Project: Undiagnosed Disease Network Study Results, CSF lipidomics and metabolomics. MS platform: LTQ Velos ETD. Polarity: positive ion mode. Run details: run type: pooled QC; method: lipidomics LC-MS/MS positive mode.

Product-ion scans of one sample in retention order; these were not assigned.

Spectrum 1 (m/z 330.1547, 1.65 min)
mz,intensity
186.0199,100
312.1832,35
145.1136,27
313.1476,22
258.1300,21
272.1083,14
270.9174,12
311.3217,9
294.0872,9
207.1754,8
295.1688,6
255.1537,6
171.0305,4
288.3202,4

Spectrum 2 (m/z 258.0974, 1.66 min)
mz,intensity
241.2082,100
240.1852,61
258.0940,60
198.1121,42
199.2288,24
217.0897,23
239.2337,15
200.0539,15
169.8955,14
209.9410,13
244.8502,11
168.1069,9
156.1668,8
202.2191,8

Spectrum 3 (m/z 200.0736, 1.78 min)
mz,intensity
182.0871,100
159.0010,33
140.0857,11
141.0896,9
155.1701,7
157.1077,5
157.8923,3
86.1058,2

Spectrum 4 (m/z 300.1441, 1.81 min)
mz,intensity
283.2876,100
282.0775,67
240.9175,21
242.0745,19
258.2342,16
262.8503,14
239.0394,12
240.1661,12
168.1345,11
150.0066,11
221.1175,8
212.2564,8
222.1490,7
209.9307,6

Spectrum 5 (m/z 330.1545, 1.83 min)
mz,intensity
186.0031,100
258.0366,19
313.2137,17
269.9514,15
255.1602,13
145.0735,10
256.2645,8
73.0028,8
244.9753,8
271.1159,7
238.3007,7
293.9757,7
272.1005,6
187.1228,5

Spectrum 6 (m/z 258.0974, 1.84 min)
mz,intensity
240.2425,100
241.1653,93
215.0323,49
216.9413,47
197.1315,27
186.2002,24
200.0284,18
114.0789,16
190.2224,12
178.0685,11
223.0071,9
95.1261,9
164.9544,7
103.1342,6

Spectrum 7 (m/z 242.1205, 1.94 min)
mz,intensity
182.1919,100
224.0833,96
183.1701,63
225.1865,55
200.1831,40
206.1953,26
81.0962,23
157.0649,22
128.1062,15
167.1999,11
214.2104,11
196.9725,11
195.1113,9
239.0342,9

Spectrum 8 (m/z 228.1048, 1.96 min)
mz,intensity
210.8536,100
187.0095,24
192.1511,21
155.1095,14
113.0975,13
160.1808,12
170.2025,11
193.2430,10
169.1161,10
168.2051,6
111.1285,6
186.1115,6
164.9909,6
182.0949,5

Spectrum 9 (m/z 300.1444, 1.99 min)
mz,intensity
283.1936,100
282.2082,75
242.1052,43
194.1543,27
168.1210,20
272.2680,19
263.9138,18
258.8477,14
256.2509,14
257.1544,14
265.2467,13
241.0008,12
225.0889,10
255.3010,9

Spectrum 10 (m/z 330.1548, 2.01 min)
mz,intensity
186.0818,100
258.1999,22
311.2786,21
207.0461,19
312.1369,19
313.1052,18
270.0416,17
145.1402,17
272.0706,11
238.1930,11
294.1345,11
271.0108,8
256.2543,6
237.2895,6

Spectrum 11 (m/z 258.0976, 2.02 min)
mz,intensity
241.1467,100
258.0942,66
240.1239,48
186.1448,46
222.1128,28
217.0785,23
184.2040,17
198.1940,17
183.0821,16
155.1310,14
80.9777,14
136.1655,11
82.0979,10
199.9111,10

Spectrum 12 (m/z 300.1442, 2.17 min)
mz,intensity
283.2975,100
282.2094,89
241.0313,32
240.2024,21
258.9650,21
272.2250,18
199.0938,18
243.2464,13
202.0481,11
280.2421,10
208.0685,7
257.8964,6
184.1221,4
136.0771,4

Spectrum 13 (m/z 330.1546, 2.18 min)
mz,intensity
186.0245,100
312.1803,45
145.1629,29
313.2539,24
311.2133,19
272.3299,17
258.0435,15
207.1273,13
237.1591,12
288.8048,11
268.2467,8
270.1762,8
283.1728,6
295.2317,6

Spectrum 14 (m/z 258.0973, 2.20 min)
mz,intensity
240.0673,100
241.0847,51
104.1307,28
216.8428,27
198.2122,25
223.0734,18
215.1624,15
239.0285,14
109.0803,13
183.1452,11
213.8493,10
114.1256,9
222.1795,6
196.2314,5

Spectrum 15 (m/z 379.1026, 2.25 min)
mz,intensity
133.0859,100
177.1119,39
321.0498,31
102.0675,19
124.0805,18
307.0340,16
195.0423,13
333.2098,10
199.1257,9
221.1380,8
155.0991,7
191.0904,7
162.1103,5
215.0505,5

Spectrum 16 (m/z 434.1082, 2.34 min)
mz,intensity
320.9795,100
114.0129,67
417.1894,11
416.1876,9

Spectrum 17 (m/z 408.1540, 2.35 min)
mz,intensity
88.1234,100
399.7353,50
321.0475,10
390.2942,4
391.2648,3

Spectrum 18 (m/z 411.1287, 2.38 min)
mz,intensity
368.2280,100
227.0681,92
127.0154,31
197.0565,13
133.0865,12
353.0759,12
114.0658,7
194.1044,5
182.8803,4

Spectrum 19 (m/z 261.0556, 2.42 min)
mz,intensity
243.1380,100
205.1220,69
81.0035,65
225.0816,63
201.0953,53
233.0417,49
114.0262,28
210.1325,27
106.1299,25
202.0917,25
187.2352,19
202.9145,18
219.1131,18
133.1331,17

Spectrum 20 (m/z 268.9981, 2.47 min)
mz,intensity
104.9920,100
186.9953,16
193.1309,11

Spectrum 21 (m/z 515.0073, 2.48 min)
mz,intensity
186.9953,100
268.9984,49
104.9920,33

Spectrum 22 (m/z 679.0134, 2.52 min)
mz,intensity
268.9983,100
186.9953,49
104.9920,11

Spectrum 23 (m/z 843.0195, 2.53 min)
mz,intensity
679.0060,100
760.9642,46
514.9454,30
596.9532,8
678.0975,6

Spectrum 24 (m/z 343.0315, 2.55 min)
mz,intensity
261.0609,100
283.0690,50
315.1517,10
197.1154,9
325.0794,9
255.1409,9
253.1355,9
320.7634,8
311.2613,8
233.1692,7
282.2832,7
209.2423,6
267.2373,5
212.1743,4

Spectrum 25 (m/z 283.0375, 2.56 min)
mz,intensity
177.0317,100
133.0569,77
89.0250,62
265.1197,38
207.1313,36
195.1445,23
239.1704,20
247.1578,16
241.0996,16
266.2213,14
240.0794,12
221.1655,9
223.0769,8
208.1864,8

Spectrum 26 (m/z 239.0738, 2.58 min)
mz,intensity
127.0024,100
168.0440,63
211.0404,56
144.0117,32
166.0452,22
167.0518,10
191.0258,7
222.0768,7
212.0588,6
142.1629,4
194.1012,3
141.1216,3
183.1003,3
147.9926,2

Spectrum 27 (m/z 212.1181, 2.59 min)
mz,intensity
168.0920,100
195.1463,44
194.1528,39
127.1144,36
119.1548,30
166.0846,29
166.9878,27
169.0558,19
192.0741,18
136.1695,11
181.0002,7
183.1689,7
193.0264,7
179.9825,6

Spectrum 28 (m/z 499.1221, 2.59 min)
mz,intensity
261.0556,100
186.9952,21
104.9922,12
268.9990,10
128.9529,7
253.0246,3
180.8690,3
334.0823,3
456.2797,3
375.0429,3
424.0903,3
449.3835,3
248.0137,3
256.7778,3

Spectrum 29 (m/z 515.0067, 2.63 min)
mz,intensity
186.9954,100
268.9985,40
104.9921,36

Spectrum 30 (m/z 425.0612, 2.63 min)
mz,intensity
261.0558,100
343.0320,42
170.9795,35
104.9921,21
335.0031,18
187.0128,6
283.0383,5
343.1272,4
392.2495,3
136.0480,3
186.9963,3
365.0142,2
189.0316,2

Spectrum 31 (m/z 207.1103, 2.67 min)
mz,intensity
189.1676,100
131.1628,60
165.1394,59
190.0682,42
179.2033,28
175.1568,27
149.1687,20
132.0092,16
138.1251,14
163.1829,12
116.1552,11
135.0633,11
177.0162,10
171.0905,7

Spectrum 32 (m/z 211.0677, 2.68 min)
mz,intensity
94.0857,100
119.0854,54
195.1320,28
184.1975,5

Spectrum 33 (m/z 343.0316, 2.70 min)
mz,intensity
261.0629,100
283.0143,97
255.1452,47
325.2336,30
268.0801,23
123.0046,18
311.3588,14
275.1273,13
211.0916,10
259.9057,10
212.0866,10
239.1233,9
198.1522,9
197.1447,9

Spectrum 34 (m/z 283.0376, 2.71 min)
mz,intensity
133.1320,100
265.1533,99
207.2255,79
177.2298,76
89.0647,49
247.2256,34
208.1709,28
241.1014,28
266.2564,17
250.0597,17
251.2296,17
239.0349,14
240.0536,13
209.0207,12

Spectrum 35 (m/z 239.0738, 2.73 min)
mz,intensity
127.0142,100
211.0057,63
168.0368,56
144.0123,34
165.9839,20
167.0208,10
221.9732,7
141.0882,6
212.0197,6
191.1178,6
194.1093,4
183.0850,3
142.1021,3
148.0582,3

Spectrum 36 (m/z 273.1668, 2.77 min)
mz,intensity
255.1331,100
209.0579,71
191.0174,43
213.1086,28
245.0101,22
241.1443,21
215.1922,20
237.2218,16
254.0637,16
256.0679,15
207.1438,14
227.1329,14
185.0555,14
199.1839,13

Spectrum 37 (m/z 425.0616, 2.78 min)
mz,intensity
283.0375,100
261.0557,98
245.0938,82
181.0263,74
195.0418,73
128.9535,65
189.0311,56
313.1208,36
392.2526,34
170.9795,31
104.9917,30
343.0318,28
343.1318,24
164.9205,23

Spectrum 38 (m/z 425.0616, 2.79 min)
mz,intensity
261.0161,100
364.9598,29
407.2051,11
283.0176,11
186.9501,11
343.1362,10
369.0552,8
367.0703,5
408.1172,5
181.0070,5
244.9987,5
393.1255,5
351.2048,4
337.2234,4

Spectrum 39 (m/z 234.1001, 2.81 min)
mz,intensity
176.1011,100
217.0646,62
216.2351,52
215.1861,37
198.0785,12
206.1950,10
187.1402,9
101.0789,6
59.0303,5
202.1849,5
126.9923,5
207.2518,5
149.1366,5
159.0222,5

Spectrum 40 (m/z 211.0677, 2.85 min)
mz,intensity
94.1336,100
195.0399,98
119.0990,72
77.1627,5

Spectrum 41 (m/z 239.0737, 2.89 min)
mz,intensity
126.9624,100
211.0486,61
168.0089,50
144.0704,33
166.0498,22
167.0257,11
222.0010,8
212.0393,6
191.0904,6
193.8899,5
141.0384,4
147.9619,3
141.9665,2
182.9810,2

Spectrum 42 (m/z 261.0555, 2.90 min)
mz,intensity
243.2053,100
244.2190,27
233.2752,16
202.2065,16
205.1281,13
168.1162,12
225.2105,9
189.1562,7
204.1472,7
199.1908,7
203.1039,7
95.1074,6
187.1519,6
232.2011,6

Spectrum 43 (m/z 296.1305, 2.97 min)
mz,intensity
281.0718,100
279.1986,57
278.1828,28
88.0795,12
181.0154,8
209.0198,7
261.2635,5
277.1348,4
243.2439,3
236.1467,2
264.1635,2

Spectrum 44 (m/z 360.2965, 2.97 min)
mz,intensity
227.2120,100
322.2103,35
285.2536,30
210.1854,22
270.2190,16
296.1260,15
324.2155,12
146.1176,11
301.0038,7
319.0486,7
282.9908,5
100.1119,5
268.1184,5
127.1072,4

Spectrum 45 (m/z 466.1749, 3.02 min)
mz,intensity
393.0862,100
337.0237,20
449.1458,7
466.1778,6

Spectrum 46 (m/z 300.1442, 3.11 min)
mz,intensity
258.9990,100
283.1784,54
282.0602,45
268.1382,16
265.1544,11
210.2439,10
240.9610,10
255.2455,7
100.0518,7
212.0332,6
283.8298,5
188.0888,5
180.0923,4
202.1226,3

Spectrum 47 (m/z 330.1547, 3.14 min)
mz,intensity
330.1552,100
186.0581,17
145.1044,11
258.0978,2

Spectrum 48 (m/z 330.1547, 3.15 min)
mz,intensity
294.2069,100
312.2514,65
186.0311,57
313.2050,44
311.2757,24
270.2620,17
295.1840,16
277.1809,15
276.2133,15
172.1442,13
202.2402,11
145.0822,11
188.2052,9
258.1698,9

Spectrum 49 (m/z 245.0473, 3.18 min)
mz,intensity
189.1033,100
227.1325,72
171.2115,52
209.1319,30
147.1454,29
203.2314,29
185.0772,26
217.2696,20
187.1482,17
125.0240,16
119.1508,14
103.0930,14
123.0499,10
185.9471,9

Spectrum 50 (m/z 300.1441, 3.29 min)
mz,intensity
300.1445,100
259.0630,15

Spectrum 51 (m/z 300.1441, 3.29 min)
mz,intensity
259.0509,100
282.1543,11
283.1306,4
268.1512,3
256.2939,3
254.2651,3

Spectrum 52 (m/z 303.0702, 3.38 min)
mz,intensity
285.1339,100
261.0984,57
215.1178,17
267.1842,16
257.2328,14
284.3130,11
275.2897,9
245.1680,9
286.1769,9
249.9532,9
243.1353,8
271.2584,8
259.1534,6
221.1947,6

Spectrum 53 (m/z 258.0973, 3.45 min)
mz,intensity
226.1392,100
240.0863,33
241.2365,31
239.2511,13
200.1667,9
198.1628,6
183.2140,5
171.1280,5
199.1337,5
212.2159,5
217.0550,5
186.1362,4
221.1496,4
230.1025,4

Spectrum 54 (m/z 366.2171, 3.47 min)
mz,intensity
366.2185,100
348.2004,36
212.0951,34
349.2368,20
330.2011,6
308.2366,6
306.2611,5
213.1117,3
298.1302,3
281.1567,3
291.2009,3
280.2823,3
222.0917,3
338.1923,2

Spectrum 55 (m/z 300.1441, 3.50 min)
mz,intensity
283.1550,100
282.2737,98
264.2419,49
240.1703,19
268.0509,18
245.1831,15
241.1682,14
281.1992,13
258.7168,12
225.1920,11
244.1951,10
199.0998,10
185.1661,10
254.2447,9

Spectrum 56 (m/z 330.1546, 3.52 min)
mz,intensity
294.1846,100
312.2227,31
313.2027,30
186.0581,21
202.1343,17
277.1272,17
188.0335,13
184.0820,12
276.1459,12
172.0511,11
158.0873,9
311.0825,8
295.1173,8
198.1211,8

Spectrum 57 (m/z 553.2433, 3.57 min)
mz,intensity
495.1907,100
439.1281,32
239.0743,28
553.2394,21
127.0351,14
240.0768,11
195.0425,10
369.1835,9
493.0718,9
252.1127,6
339.0501,6
371.1567,6
338.3127,5
425.0540,5

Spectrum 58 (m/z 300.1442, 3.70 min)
mz,intensity
283.2223,100
282.1575,64
264.2575,54
254.1141,24
240.2069,18
227.2415,17
281.1346,17
272.2621,15
100.0698,15
268.1131,14
259.0606,14
244.2460,10
255.2104,8
258.2554,8

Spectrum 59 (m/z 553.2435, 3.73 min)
mz,intensity
495.1916,100
439.1286,65
195.0415,32
408.4459,7
169.0278,7
284.8706,7

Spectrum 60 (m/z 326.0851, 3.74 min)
mz,intensity
308.2553,100
309.0869,49
307.1221,43
291.2602,37
290.2652,20
266.2333,19
268.0531,16
194.1438,14
207.1111,14
282.3143,13
294.2163,13
283.2961,12
267.1783,12
247.0632,11

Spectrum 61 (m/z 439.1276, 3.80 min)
mz,intensity
313.0504,100
194.9977,67
382.9928,37
283.0560,9
421.0627,5
165.0409,4
259.0513,3
178.9950,2
409.1821,2

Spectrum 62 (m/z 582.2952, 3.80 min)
mz,intensity
495.1906,100
439.1266,34
195.0420,8
562.5997,6
99.9130,6
454.4422,6
230.0974,6
190.1266,6
244.1077,6
193.1641,6
267.9174,6
244.7702,6
550.7294,6
155.1220,5

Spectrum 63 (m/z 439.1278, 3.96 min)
mz,intensity
195.0416,100
313.1196,96
439.1281,73
165.0311,12
283.1091,9
227.0468,8
127.0153,7
179.0468,7
383.0657,7
189.0309,6
245.0937,5
209.0573,4
257.0571,3
175.0152,3

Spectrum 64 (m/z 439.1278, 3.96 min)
mz,intensity
313.1039,100
195.0061,79
383.0548,38
283.0878,7
421.2509,4
165.0802,3
209.0229,2
409.1550,2
259.0995,2

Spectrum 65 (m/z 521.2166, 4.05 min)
mz,intensity
503.1067,100
504.2351,69
461.0628,27
463.1493,23
485.0667,20
237.1991,17
453.2127,11
477.1748,10
265.2586,9
219.2004,7
391.0901,7
309.2844,7
489.4397,7
403.3750,6

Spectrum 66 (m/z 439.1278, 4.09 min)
mz,intensity
313.0694,100
195.0159,71
383.0417,35
283.0628,7
165.0006,3
421.2626,3
179.0626,2

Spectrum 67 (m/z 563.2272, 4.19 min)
mz,intensity
495.1907,100
439.1280,90
195.0416,51
369.1822,15
313.1197,5
165.0314,4
383.0638,4
245.0942,3
181.0258,2

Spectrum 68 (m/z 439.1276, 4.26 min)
mz,intensity
313.1031,100
194.9842,78
382.9956,34
283.0648,8
165.0522,3
179.1687,3
259.1158,2

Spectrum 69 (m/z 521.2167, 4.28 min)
mz,intensity
503.3650,100
504.3162,83
237.1477,52
211.2249,48
463.2422,30
493.1347,26
485.5027,26
409.1998,20
461.2438,19
462.3574,18
285.2130,18
444.0204,17
448.2986,17
187.2339,16

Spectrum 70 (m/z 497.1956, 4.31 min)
mz,intensity
441.1336,100
440.1317,89
497.1966,80
195.0418,72
370.1858,54
371.1883,48
196.0451,34
314.1236,31
181.0260,24
197.0462,24
315.1258,20
369.1823,19
313.1199,19
439.1282,17

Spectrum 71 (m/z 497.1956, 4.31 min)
mz,intensity
440.1445,100
441.0594,84
439.1652,20
370.1707,10
371.1464,6
195.0266,4
369.1363,3
196.0429,2

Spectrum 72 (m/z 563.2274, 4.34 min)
mz,intensity
495.1909,100
439.1282,84
195.0417,42
369.1824,17
313.1194,6
165.0305,4
245.0937,2
283.1077,2
383.0655,2
181.0261,2

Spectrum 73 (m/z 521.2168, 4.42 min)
mz,intensity
237.1715,100
503.5251,80
504.3764,67
135.1208,52
312.2831,40
139.1081,36
369.1677,32
512.7921,31
183.1407,27
480.0106,27
280.3321,26
293.9149,19
485.3304,17
486.5174,15

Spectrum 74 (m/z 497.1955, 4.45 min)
mz,intensity
441.1337,100
440.1319,85
195.0417,77
497.1967,76
370.1858,55
371.1883,48
196.0452,38
314.1235,29
197.0462,28
181.0260,21
315.1259,19
369.1824,18
439.1278,18
313.1199,17

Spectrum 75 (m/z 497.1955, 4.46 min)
mz,intensity
440.1954,100
441.0996,78
439.2714,24
370.1962,9
371.2000,5
195.0402,4
369.1965,2

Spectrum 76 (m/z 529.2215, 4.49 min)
mz,intensity
403.2145,100
227.0680,68
127.0154,50
228.0712,43
229.0725,42
401.2087,23
245.0937,21
402.2114,19
246.0969,17
247.0990,15
197.0574,14
529.2222,11
129.0196,11
241.0628,9

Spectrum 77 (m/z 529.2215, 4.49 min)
mz,intensity
403.1663,100
402.2199,53
227.0284,41
401.2145,29
228.0398,23
229.0195,20
473.1278,7
126.9870,6
472.1531,3
403.8439,3
373.1286,3
197.0198,3

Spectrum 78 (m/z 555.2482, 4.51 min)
mz,intensity
496.2062,100
497.1959,82
495.1977,48
429.2910,15
255.1210,11
527.3040,4
498.1715,3
537.2778,3
555.2433,2

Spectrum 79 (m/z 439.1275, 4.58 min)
mz,intensity
195.0009,100
313.0735,75
382.9941,44
283.1024,8
165.0313,3
259.0518,2
179.0399,2

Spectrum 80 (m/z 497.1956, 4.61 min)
mz,intensity
441.1336,100
195.0418,92
440.1317,78
497.1967,73
196.0451,44
370.1859,41
371.1884,39
197.0462,31
314.1235,23
181.0260,19
315.1256,15
369.1823,14
439.1280,14
313.1197,14

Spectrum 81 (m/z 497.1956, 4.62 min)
mz,intensity
440.1608,100
441.0721,96
439.1346,20
370.1731,8
195.0443,5
371.2017,5
195.9709,3
441.6936,3

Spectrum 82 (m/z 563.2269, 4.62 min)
mz,intensity
495.1908,100
439.1279,69
195.0417,24
369.1825,24
313.1201,9
283.1084,3
181.0260,3
383.0660,3

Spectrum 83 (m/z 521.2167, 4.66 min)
mz,intensity
463.3039,100
504.2240,96
303.1448,43
485.0837,40
503.3535,34
461.1372,31
465.2002,29
452.2917,28
459.4122,28
494.9696,27
477.3863,26
502.6552,25
512.4143,24
409.2888,24

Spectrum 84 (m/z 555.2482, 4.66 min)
mz,intensity
497.1774,100
496.2108,96
495.1943,31
429.2878,9
499.2435,5
498.1589,5
537.4478,4
524.9783,4
255.0983,4
519.2676,3
510.1751,3
527.2285,3
517.1072,3
536.7607,3

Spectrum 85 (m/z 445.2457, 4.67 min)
mz,intensity
445.2438,100
319.2044,29
300.1444,26
145.1043,21
134.8691,9
192.7978,9
308.7206,9
203.9922,9
246.0782,8
366.7578,8
187.0472,8
280.9904,7
281.0106,7

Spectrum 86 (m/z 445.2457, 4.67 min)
mz,intensity
429.1039,100
427.1686,97
389.1552,55
386.9605,34
319.2610,33
407.3972,32
428.1688,32
409.1971,26
382.2368,21
436.8467,19
385.2899,16
355.2344,14
313.0924,12
347.0416,11

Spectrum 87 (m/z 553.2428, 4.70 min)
mz,intensity
495.1799,100
497.0379,16
252.9907,15
509.4847,2

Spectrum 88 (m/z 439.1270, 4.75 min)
mz,intensity
194.9908,100
383.0249,38
313.0615,16
164.9997,5
379.0832,4
421.3676,3
259.1403,2
420.7271,2
245.0631,2

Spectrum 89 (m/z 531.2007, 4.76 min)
mz,intensity
471.1486,100
513.3071,74
393.0990,63
473.1898,53
503.2739,44
373.2595,41
474.2802,41
472.4499,31
467.4577,31
495.2204,30
496.2917,24
445.2932,24
499.1510,23
522.9265,22

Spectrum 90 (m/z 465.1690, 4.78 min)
mz,intensity
465.1700,100
275.0081,75
276.0115,37
408.1057,14
147.1169,14
148.1203,13
277.0126,8
352.0428,7
246.0972,6
245.0938,6
163.0156,5
189.0311,5
351.0392,4
407.1017,3

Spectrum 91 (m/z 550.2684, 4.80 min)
mz,intensity
532.2197,100
513.9028,76
541.7912,74
237.1570,62
492.1379,49
533.3265,45
239.2134,44
490.1959,39
531.3209,38
491.3386,38
507.0983,30
487.3368,24
494.2203,23
293.2626,23
